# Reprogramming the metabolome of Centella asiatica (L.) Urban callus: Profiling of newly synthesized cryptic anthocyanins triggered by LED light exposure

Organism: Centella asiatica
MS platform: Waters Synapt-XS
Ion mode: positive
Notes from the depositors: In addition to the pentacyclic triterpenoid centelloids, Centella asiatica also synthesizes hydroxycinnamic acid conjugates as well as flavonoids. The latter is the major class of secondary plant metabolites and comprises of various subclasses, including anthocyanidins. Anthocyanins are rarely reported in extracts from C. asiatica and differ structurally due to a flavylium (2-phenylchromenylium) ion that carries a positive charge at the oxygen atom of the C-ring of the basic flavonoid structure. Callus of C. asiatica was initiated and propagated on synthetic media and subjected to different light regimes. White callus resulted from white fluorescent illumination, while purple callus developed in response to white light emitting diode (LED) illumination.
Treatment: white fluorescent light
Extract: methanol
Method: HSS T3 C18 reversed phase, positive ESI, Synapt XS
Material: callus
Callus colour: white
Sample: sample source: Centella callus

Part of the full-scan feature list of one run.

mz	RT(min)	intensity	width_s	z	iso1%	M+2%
370.231	2.60	3.0e2	2	-	-	-
307.108	2.62	7.1e2	6	1	33	-
226.147	2.65	7.2e2	4	-	-	-
428.253	2.65	3.1e2	2	-	-	-
474.259	2.66	6.1e2	9	-	-	-
428.246	2.67	2.8e2	2	-	-	-
247.078	2.67	4.2e2	10	-	-	-
470.149	2.67	3.3e2	5	1	27	-
214.089	2.67	5.2e2	5	-	-	-
220.100	2.67	2.4e2	4	-	-	-
363.206	2.68	3.5e2	6	-	-	-
232.102	2.68	3.4e2	3	-	-	-
280.122	2.69	2.5e2	6	-	-	-
132.112	2.71	5.0e2	11	-	-	-
332.156	2.72	4.3e2	5	-	-	-
398.234	2.73	2.3e2	4	-	-	-
332.209	2.73	4.6e2	6	-	-	-
368.182	2.73	2.2e2	4	-	-	-
228.097	2.74	3.7e2	2	-	-	-
214.086	2.74	2.7e2	4	-	-	-
226.170	2.75	6.0e2	2	-	-	-
341.225	2.76	4.2e2	3	-	-	-
236.145	2.77	2.3e2	3	-	-	-
209.122	2.78	2.4e2	3	-	-	-
318.124	2.78	2.1e2	2	-	-	-
441.189	2.80	3.5e2	2	-	-	-
289.073	2.80	2.9e2	6	-	-	-
280.120	2.81	2.6e2	4	-	-	-
309.054	2.81	2.4e2	7	-	-	-
439.208	2.82	3.4e2	3	-	-	-
279.184	2.82	2.1e2	4	-	-	-
269.129	2.82	2.5e2	10	-	-	-
246.165	2.82	3.8e2	3	-	-	-
232.105	2.84	2.5e2	7	-	-	-
236.142	2.84	2.6e2	4	-	-	-
259.114	2.85	6.2e2	5	-	-	-
233.131	2.85	3.9e2	3	-	-	-
446.190	2.85	3.4e2	3	-	-	-
366.156	2.85	2.3e2	2	-	-	-
328.150	2.85	2.7e2	2	-	-	-
233.135	2.86	3.5e2	5	-	-	-
145.061	2.86	2.4e2	5	-	-	-
237.155	2.87	4.9e2	8	-	-	-
369.053	2.87	3.4e2	1	-	-	-
183.092	2.87	3.8e2	4	-	-	-
424.102	2.87	2.6e2	4	1	35	-
228.095	2.88	7.1e2	7	-	-	-
369.062	2.88	3.6e2	3	-	-	-
341.225	2.88	2.5e2	4	-	-	-
439.216	2.88	6.2e2	5	-	-	-
232.110	2.88	2.7e2	3	-	-	-
471.147	2.88	2.6e2	3	-	-	-
163.072	2.88	2.5e2	3	-	-	-
224.148	2.88	2.3e2	18	-	-	-
266.038	2.88	2.3e2	4	-	-	-
324.160	2.88	2.1e2	4	-	-	-
470.149	2.89	7.3e2	8	1	27	-
441.193	2.89	6.5e2	6	-	-	-
180.102	2.89	4.4e2	8	-	-	-
461.152	2.89	3.5e2	7	-	-	-
163.075	2.89	2.8e2	8	-	-	-
328.154	2.90	3.7e2	7	-	-	-
415.105	2.90	2.4e2	7	-	-	-
308.044	2.90	3.2e2	4	-	-	-
436.206	2.90	2.8e2	5	2	40	-
332.151	2.90	4.8e2	8	-	-	-
209.120	2.91	6.6e2	7	-	-	-
325.140	2.91	2.5e2	7	-	-	-
164.088	2.91	2.3e2	9	-	-	-
280.115	2.91	2.3e2	3	-	-	-
266.034	2.91	2.2e2	5	-	-	-
438.154	2.91	5.1e2	12	-	-	-
213.142	2.91	2.6e2	5	-	-	-
395.141	2.91	2.3e2	3	-	-	-
334.193	2.91	2.3e2	2	-	-	-
205.082	2.91	3.4e2	4	-	-	-
461.160	2.92	2.4e2	2	-	-	-
258.143	2.92	5.5e2	3	-	-	-
334.189	2.93	2.9e2	7	-	-	-
166.099	2.93	2.4e2	5	-	-	-
276.123	2.93	2.2e2	3	-	-	-
220.100	2.94	3.4e2	5	-	-	-
237.107	2.96	5.0e2	9	-	-	-
280.122	2.96	3.0e2	8	-	-	-
261.040	2.96	2.4e2	4	-	-	-
246.166	2.98	4.8e2	10	-	-	-
255.184	2.98	3.2e2	6	-	-	-
334.194	2.98	2.6e2	4	-	-	-
229.176	2.99	3.5e2	2	-	-	-
242.176	3.02	2.1e2	2	-	-	-
334.188	3.02	2.7e2	10	-	-	-
242.178	3.06	2.1e2	3	-	-	-
226.148	3.08	3.2e2	4	-	-	-
280.122	3.08	2.5e2	3	-	-	-
265.113	3.08	2.1e2	2	-	-	-
237.106	3.09	7.5e2	3	-	-	-
279.185	3.09	2.2e2	2	-	-	-
207.062	3.10	2.6e2	9	-	-	-
242.176	3.12	2.2e2	3	-	-	-
280.117	3.12	2.2e2	2	-	-	-
171.164	3.14	2.5e2	19	-	-	-
214.090	3.14	2.2e2	7	-	-	-
203.097	3.15	2.1e2	4	-	-	-
279.181	3.15	2.1e2	7	-	-	-
242.179	3.15	2.9e2	6	-	-	-
224.148	3.17	2.3e2	5	-	-	-
189.139	3.18	2.3e2	8	-	-	-
158.972	3.19	3.5e2	1	-	-	-
230.133	3.19	2.5e2	5	-	-	-
392.150	3.19	2.1e2	4	-	-	-
301.151	3.20	3.0e2	3	-	-	-
158.976	3.20	2.6e2	9	-	-	-
183.002	3.21	2.5e2	12	-	-	-
231.155	3.21	2.8e2	2	-	-	-
176.052	3.21	2.8e2	8	-	-	-
203.097	3.21	2.2e2	2	-	-	-
171.164	3.21	2.2e2	5	-	-	-
176.053	3.23	2.4e2	4	-	-	-
280.121	3.24	2.6e2	8	-	-	-
289.076	3.25	2.1e2	3	-	-	-
190.123	3.25	2.6e2	6	-	-	-
233.132	3.26	3.3e2	4	-	-	-
158.974	3.26	3.2e2	7	-	-	-
242.175	3.26	3.1e2	2	-	-	-
257.132	3.26	2.6e2	2	-	-	-
166.101	3.27	2.8e2	14	-	-	-
257.136	3.27	2.6e2	4	-	-	-
235.139	3.27	3.0e2	6	-	-	-
242.180	3.27	2.3e2	4	-	-	-
224.148	3.30	2.2e2	11	-	-	-
310.120	3.31	4.4e2	4	-	-	-
292.190	3.32	3.0e2	2	-	-	-
310.121	3.33	5.5e2	4	-	-	-
289.076	3.35	2.1e2	2	-	-	-
209.146	3.35	6.7e2	3	-	-	-
261.041	3.36	4.2e2	2	-	-	-
158.975	3.38	3.9e2	15	-	-	-
166.100	3.38	3.3e2	13	-	-	-
158.017	3.38	2.9e2	24	-	-	-
402.200	3.38	2.3e2	3	-	-	-
182.999	3.38	2.3e2	1	-	-	-
235.137	3.39	2.1e2	4	-	-	-
231.155	3.40	5.2e2	4	-	-	-
289.073	3.40	3.0e2	13	-	-	-
171.164	3.41	2.8e2	19	-	-	-
183.001	3.41	2.7e2	8	-	-	-
289.071	3.42	2.6e2	5	-	-	-
227.120	3.42	2.4e2	4	-	-	-
280.119	3.44	2.4e2	2	-	-	-
210.132	3.45	2.1e2	1	-	-	-
438.157	3.46	3.8e2	2	-	-	-
366.162	3.46	3.4e2	2	1	26	-
224.151	3.46	2.4e2	3	-	-	-
176.143	3.47	3.0e2	4	-	-	-
354.314	3.47	2.3e2	14	-	-	-
422.245	3.49	2.2e2	1	-	-	-
166.065	3.50	4.2e2	3	-	-	-
224.155	3.51	2.9e2	4	-	-	-
152.069	3.51	3.1e2	3	-	-	-
285.121	3.51	2.2e2	2	-	-	-
233.170	3.51	4.0e2	2	-	-	-
277.209	3.52	3.7e2	3	-	-	-
233.134	3.52	2.8e2	3	-	-	-
347.221	3.52	2.3e2	2	-	-	-
300.137	3.52	2.2e2	5	-	-	-
187.125	3.53	5.5e2	2	-	-	-
179.085	3.53	2.5e2	2	-	-	-
280.121	3.53	2.6e2	4	-	-	-
196.113	3.54	5.8e2	3	-	-	-
186.116	3.54	2.4e2	2	-	-	-
310.119	3.54	4.4e2	3	-	-	-
203.157	3.55	5.0e2	2	-	-	-
289.073	3.55	4.8e2	4	-	-	-
373.211	3.55	3.7e2	2	-	-	-
261.166	3.55	3.5e2	2	-	-	-
426.199	3.55	3.5e2	2	-	-	-
208.082	3.55	3.0e2	1	-	-	-
205.149	3.55	2.3e2	2	-	-	-
225.144	3.55	2.2e2	3	-	-	-
286.163	3.55	2.1e2	2	-	-	-
194.135	3.55	2.1e2	5	-	-	-
302.159	3.55	2.1e2	2	-	-	-
276.169	3.55	4.8e2	3	-	-	-
231.069	3.55	4.6e2	2	-	-	-
373.206	3.55	3.6e2	2	-	-	-
481.146	3.55	2.5e2	2	-	-	-
402.193	3.55	2.2e2	3	-	-	-
303.094	3.56	3.6e2	2	-	-	-
166.098	3.56	3.5e2	4	-	-	-
252.091	3.58	3.1e2	2	-	-	-
258.148	3.59	3.0e2	2	-	-	-
158.016	3.60	2.2e2	5	-	-	-
280.122	3.60	2.6e2	3	-	-	-
252.095	3.62	3.2e2	2	-	-	-
315.145	3.62	2.6e2	7	-	-	-
374.141	3.64	2.8e2	6	-	-	-
183.000	3.64	3.9e2	16	-	-	-
252.092	3.65	3.9e2	6	-	-	-
280.119	3.67	2.9e2	5	-	-	-
354.307	3.67	2.6e2	1	-	-	-
158.016	3.70	3.3e2	12	-	-	-
371.274	3.70	2.1e2	4	-	-	-
226.177	3.71	2.4e2	2	-	-	-
279.178	3.72	2.2e2	4	-	-	-
156.096	3.72	2.2e2	2	-	-	-
194.141	3.72	2.2e2	9	-	-	-
226.173	3.73	2.8e2	8	-	-	-
195.131	3.74	2.8e2	7	-	-	-
252.094	3.77	3.6e2	3	-	-	-
371.266	3.77	3.1e2	6	-	-	-
224.095	3.78	2.1e2	18	-	-	-
171.163	3.78	2.6e2	8	-	-	-
194.143	3.78	3.2e2	5	-	-	-
185.000	3.78	2.1e2	4	-	-	-
371.274	3.80	2.6e2	5	-	-	-
252.091	3.84	3.9e2	13	-	-	-
371.270	3.86	2.6e2	4	-	-	-
203.157	3.93	3.1e2	10	-	-	-
224.095	3.94	2.1e2	4	-	-	-
255.184	3.95	4.4e2	5	-	-	-
280.121	3.97	2.9e2	13	-	-	-
268.126	3.98	4.4e2	10	-	-	-
158.016	3.98	2.8e2	12	-	-	-
224.145	3.99	2.2e2	3	-	-	-
255.188	4.00	3.1e2	2	-	-	-
171.160	4.01	2.3e2	2	-	-	-
226.174	4.02	4.6e2	4	-	-	-
224.149	4.02	2.8e2	4	-	-	-
185.001	4.04	2.1e2	16	-	-	-
255.188	4.06	2.3e2	2	-	-	-
224.145	4.10	2.7e2	1	-	-	-
185.000	4.18	2.4e2	8	-	-	-
183.004	4.25	2.5e2	2	-	-	-
268.125	4.26	2.1e2	5	-	-	-
258.167	4.28	7.7e2	8	-	-	-
255.183	4.29	3.4e2	3	-	-	-
183.000	4.30	3.7e2	18	-	-	-
280.120	4.30	2.3e2	6	-	-	-
158.975	4.31	4.4e2	37	-	-	-
234.117	4.31	2.2e2	3	-	-	-
194.135	4.32	3.9e2	8	-	-	-
209.111	4.36	2.4e2	4	-	-	-
362.113	4.36	2.2e2	2	-	-	-
280.119	4.37	2.4e2	4	-	-	-
195.134	4.37	2.1e2	2	-	-	-
155.095	4.37	5.4e2	6	-	-	-
388.208	4.40	2.2e2	8	-	-	-
213.106	4.41	3.3e2	14	-	-	-
388.214	4.41	3.0e2	4	-	-	-
200.006	4.41	2.5e2	20	-	-	-
280.123	4.41	3.3e2	4	-	-	-
194.132	4.44	4.6e2	3	-	-	-
224.145	4.44	2.6e2	2	-	-	-
258.164	4.46	3.6e2	2	-	-	-
171.163	4.47	2.4e2	6	-	-	-
224.148	4.48	2.8e2	6	-	-	-
249.076	4.49	2.3e2	4	-	-	-
355.236	4.51	2.2e2	4	-	-	-
228.191	4.52	7.7e2	8	-	-	-
258.165	4.52	4.4e2	3	-	-	-
258.168	4.53	3.7e2	6	-	-	-
200.648	4.53	3.5e2	4	-	-	-
317.109	4.53	4.0e2	1	-	-	-
358.143	4.54	7.0e2	4	-	-	-
189.140	4.55	4.0e2	5	-	-	-
167.103	4.55	2.1e2	6	-	-	-
355.241	4.56	2.2e2	5	-	-	-
286.100	4.58	4.3e2	6	-	-	-
377.138	4.58	4.1e2	7	-	-	-
247.151	4.58	6.8e2	4	-	-	-
272.126	4.58	4.1e2	4	-	-	-
291.108	4.58	4.0e2	5	-	-	-
317.109	4.58	2.6e2	8	-	-	-
355.232	4.58	2.6e2	2	-	-	-
280.114	4.58	2.4e2	2	-	-	-
291.110	4.59	4.3e2	2	-	-	-
224.150	4.59	2.7e2	2	-	-	-
277.110	4.59	2.4e2	7	-	-	-
505.287	4.59	3.7e2	3	-	-	-
276.136	4.60	3.8e2	8	-	-	-
277.106	4.60	2.5e2	5	-	-	-
538.184	4.60	2.4e2	2	-	-	-
418.243	4.61	6.0e2	6	-	-	-
226.139	4.61	2.7e2	6	-	-	-
314.209	4.61	2.4e2	7	-	-	-
213.102	4.61	2.3e2	3	-	-	-
183.001	4.61	2.2e2	13	-	-	-
388.213	4.61	2.2e2	3	-	-	-
252.166	4.62	3.2e2	6	-	-	-
286.106	4.62	2.6e2	2	-	-	-
231.067	4.62	2.2e2	9	-	-	-
194.135	4.62	6.2e2	18	-	-	-
337.137	4.62	3.7e2	4	-	-	-
372.181	4.63	4.5e2	5	-	-	-
271.176	4.63	2.4e2	5	-	-	-
447.184	4.64	5.0e2	3	-	-	-
538.171	4.64	4.3e2	5	1	21	-
206.101	4.64	2.3e2	2	-	-	-
447.180	4.65	4.1e2	8	1	39	-
228.191	4.65	4.1e2	4	-	-	-
200.003	4.66	2.4e2	3	-	-	-
280.120	4.66	3.5e2	12	-	-	-
206.104	4.67	2.4e2	5	-	-	-
228.071	4.67	4.5e2	3	-	-	-
291.109	4.68	2.6e2	7	-	-	-
247.152	4.68	2.4e2	2	-	-	-
167.106	4.68	3.1e2	4	-	-	-
375.143	4.69	6.6e2	7	-	-	-
228.068	4.69	5.0e2	5	-	-	-
504.209	4.69	6.5e2	5	-	-	-
504.197	4.70	4.0e2	2	-	-	-
200.005	4.72	3.7e2	6	-	-	-
158.016	4.72	3.2e2	28	-	-	-
447.174	4.72	2.9e2	3	-	-	-
224.147	4.72	2.9e2	11	-	-	-
364.192	4.73	2.5e2	7	-	-	-
194.133	4.74	3.2e2	4	-	-	-
252.169	4.75	3.1e2	3	-	-	-
247.147	4.75	2.5e2	5	-	-	-
383.178	4.75	4.8e2	6	-	-	-
171.164	4.78	2.5e2	19	-	-	-
158.973	4.79	2.4e2	4	-	-	-
259.146	4.80	2.5e2	2	-	-	-
256.185	4.81	5.0e2	2	-	-	-
194.140	4.83	3.3e2	4	-	-	-
400.180	4.83	3.3e2	2	-	-	-
256.187	4.83	6.0e2	3	-	-	-
207.131	4.83	4.9e2	9	-	-	-
500.224	4.84	3.8e2	2	-	-	-
190.102	4.84	3.4e2	3	-	-	-
508.243	4.84	3.3e2	4	1	30	-
121.094	4.85	3.7e2	6	-	-	-
500.218	4.85	3.8e2	5	1	28	-
256.191	4.86	6.5e2	2	-	-	-
372.272	4.86	6.3e2	3	-	-	-
247.148	4.88	3.0e2	5	-	-	-
419.247	4.88	2.2e2	3	-	-	-
461.217	4.89	2.8e2	2	-	-	-
158.976	4.90	2.3e2	3	-	-	-
194.144	4.91	4.4e2	3	-	-	-
508.246	4.91	2.9e2	5	-	-	-
280.115	4.92	2.1e2	3	-	-	-
520.247	4.93	6.4e2	9	-	-	-
194.140	4.93	3.2e2	1	-	-	-
286.095	4.93	2.7e2	2	-	-	-
171.165	4.93	2.2e2	2	-	-	-
280.122	4.93	2.6e2	2	-	-	-
508.246	4.94	2.9e2	5	-	-	-
490.235	4.95	7.4e2	4	-	-	-
521.248	4.95	2.3e2	3	-	-	-
504.201	4.97	4.1e2	2	1	40	-
284.149	4.99	2.4e2	5	-	-	-
348.203	4.99	3.6e2	4	-	-	-
185.107	5.00	4.4e2	1	-	-	-
447.176	5.00	2.7e2	6	-	-	-
284.145	5.01	3.0e2	4	-	-	-
418.245	5.02	4.0e2	4	-	-	-
157.112	5.04	2.5e2	3	-	-	-
512.258	5.04	2.1e2	2	-	-	-
185.108	5.04	6.3e2	6	-	-	-
504.207	5.05	4.6e2	8	-	-	-
284.148	5.07	3.3e2	1	-	-	-
263.161	5.09	3.9e2	4	-	-	-
224.148	5.09	3.0e2	6	-	-	-
348.178	5.10	2.2e2	2	-	-	-
255.184	5.12	3.4e2	3	-	-	-
271.094	5.12	2.1e2	5	-	-	-
194.134	5.14	3.5e2	17	-	-	-
202.123	5.14	2.6e2	2	-	-	-
279.183	5.14	2.1e2	7	-	-	-
185.109	5.14	5.0e2	2	-	-	-
158.975	5.14	4.1e2	35	-	-	-
202.126	5.14	4.0e2	10	-	-	-
504.201	5.14	2.3e2	4	-	-	-
348.169	5.15	2.2e2	2	-	-	-
419.173	5.15	7.1e2	12	-	-	-
255.187	5.16	2.1e2	1	-	-	-
224.146	5.17	3.4e2	6	-	-	-
286.117	5.17	3.3e2	6	-	-	-
281.175	5.17	6.5e2	2	-	-	-
371.132	5.17	5.2e2	4	1	25	16
221.111	5.17	2.8e2	6	-	-	-
224.111	5.21	3.3e2	10	-	-	-
311.154	5.23	3.4e2	8	-	-	-
224.111	5.23	3.3e2	10	-	-	-
158.016	5.23	3.3e2	32	-	-	-
200.130	5.23	2.7e2	2	-	-	-
233.171	5.23	2.4e2	2	-	-	-
224.147	5.24	3.1e2	3	-	-	-
308.116	5.25	2.3e2	3	-	-	-
504.207	5.25	3.0e2	4	-	-	-
295.200	5.26	3.7e2	2	-	-	-
280.122	5.26	3.2e2	12	-	-	-
233.167	5.26	2.4e2	4	-	-	-
298.140	5.28	8.0e2	7	-	-	-
249.081	5.29	2.7e2	3	-	-	-
152.070	5.29	2.7e2	4	-	-	-
322.139	5.29	2.2e2	5	-	-	-
289.116	5.29	7.6e2	3	-	-	-
224.145	5.30	2.6e2	2	-	-	-
